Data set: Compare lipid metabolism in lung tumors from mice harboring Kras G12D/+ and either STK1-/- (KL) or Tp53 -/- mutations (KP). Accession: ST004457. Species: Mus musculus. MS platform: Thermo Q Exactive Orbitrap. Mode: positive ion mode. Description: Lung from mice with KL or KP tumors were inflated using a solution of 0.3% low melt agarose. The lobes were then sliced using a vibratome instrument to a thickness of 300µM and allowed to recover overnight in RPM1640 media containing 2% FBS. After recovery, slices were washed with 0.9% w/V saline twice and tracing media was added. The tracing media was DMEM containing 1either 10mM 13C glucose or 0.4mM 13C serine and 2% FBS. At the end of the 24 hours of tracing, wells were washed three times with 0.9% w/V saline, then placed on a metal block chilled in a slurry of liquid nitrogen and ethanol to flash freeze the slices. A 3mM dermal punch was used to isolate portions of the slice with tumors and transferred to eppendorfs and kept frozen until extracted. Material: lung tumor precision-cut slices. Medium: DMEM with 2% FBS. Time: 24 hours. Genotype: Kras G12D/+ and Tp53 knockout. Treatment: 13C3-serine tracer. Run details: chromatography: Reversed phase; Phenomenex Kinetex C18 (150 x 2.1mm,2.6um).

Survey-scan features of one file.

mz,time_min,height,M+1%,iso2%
526.101,1.83,6.7e5,-,-
355.046,1.84,7.1e5,-,-
694.988,1.84,7.0e5,-,-
328.035,1.84,6.5e5,-,-
448.979,1.84,5.6e6,11,7
444.098,1.84,1.0e6,-,-
342.030,1.84,6.1e5,-,-
313.999,1.84,5.7e5,-,-
440.908,1.84,5.7e5,-,-
314.983,1.85,2.0e6,-,-
419.153,1.85,1.5e6,-,-
382.949,1.85,1.3e6,-,-
433.169,1.85,9.5e5,-,-
388.184,1.85,6.7e5,-,-
300.946,1.86,3.0e6,-,-
321.131,1.86,7.8e5,-,-
384.077,1.86,5.8e5,-,-
612.985,1.87,1.6e6,-,-
546.956,1.87,9.0e5,-,-
302.074,1.88,2.2e6,-,-
464.953,1.89,1.4e6,13,-
363.098,1.89,8.1e5,-,-
378.069,1.91,2.2e6,-,-
310.040,1.93,7.5e5,-,-
531.002,1.95,5.8e5,-,-
292.960,2.03,6.5e5,-,-
311.089,2.04,1.1e6,-,-
299.089,2.04,6.9e5,-,-
313.105,2.11,5.7e5,16,-
357.131,2.18,7.4e5,-,-
295.095,2.19,6.2e5,-,-
254.115,2.29,6.3e5,-,-
371.147,2.48,5.6e5,16,-
269.135,2.55,8.8e5,-,-
268.131,2.59,5.3e6,-,-
274.139,2.59,1.4e6,-,-
290.113,2.60,6.1e5,11,6
252.157,2.62,5.5e6,15,1
264.158,3.82,1.3e6,11,-
334.186,3.82,1.1e6,-,-
283.150,3.92,1.0e6,-,-
303.239,3.92,9.7e5,-,-
304.128,3.97,9.3e5,15,-
288.154,3.98,3.9e6,14,1
531.338,4.02,2.4e6,29,4
286.238,4.02,1.1e6,-,-
258.206,4.03,6.7e5,-,-
268.226,4.03,1.5e6,-,-
487.374,4.06,6.2e5,-,-
317.189,4.16,7.3e5,-,-
296.183,4.17,7.9e5,16,-
278.173,4.25,6.6e5,16,8
309.215,4.27,1.5e6,16,-
336.202,4.28,1.3e6,13,-
287.233,4.29,1.6e6,18,-
346.281,4.29,6.6e5,17,-
265.189,4.32,2.1e6,-,-
299.162,4.33,1.2e6,14,10
302.255,4.33,8.5e5,15,-
318.191,4.37,1.4e6,15,-
397.306,4.38,6.6e5,19,-
457.327,4.44,6.8e5,23,-
331.205,4.44,5.4e6,20,5
353.187,4.44,1.1e6,35,-
280.188,4.46,4.5e6,16,-
359.290,4.46,2.3e6,20,-
258.207,4.46,1.5e6,17,-
367.209,4.47,6.9e5,18,-
271.190,4.48,5.7e5,14,-
467.348,4.50,6.5e5,25,-
411.322,4.51,1.8e6,24,-
451.314,4.51,9.0e5,26,-
284.162,4.54,8.6e5,12,7
471.343,4.56,1.5e6,28,-
310.199,4.56,9.8e5,14,-
315.264,4.61,1.1e6,16,-
315.228,4.61,6.2e5,18,-
257.222,4.62,8.2e5,14,-
279.204,4.62,7.2e5,14,-
399.199,4.64,5.9e5,19,-
465.330,4.65,2.9e6,25,4
502.396,4.65,6.7e5,26,-
485.359,4.67,2.8e6,28,4
270.206,4.69,1.3e6,15,-
507.341,4.69,9.4e5,25,-
469.364,4.70,7.5e5,25,-
310.178,4.71,1.1e6,11,-
299.233,4.73,1.2e6,16,-
378.212,4.74,3.1e6,18,-
516.412,4.78,1.4e6,25,-
499.374,4.79,8.0e5,-,-
298.178,4.81,2.6e6,15,7
319.270,4.81,9.9e5,14,-
297.254,4.81,7.9e5,19,-
362.217,4.82,2.4e6,18,-
502.193,4.82,5.8e5,25,-
271.227,4.83,2.7e6,17,-
341.232,4.86,7.3e5,20,-
329.175,4.88,6.3e5,18,-
395.240,4.88,6.1e5,22,-
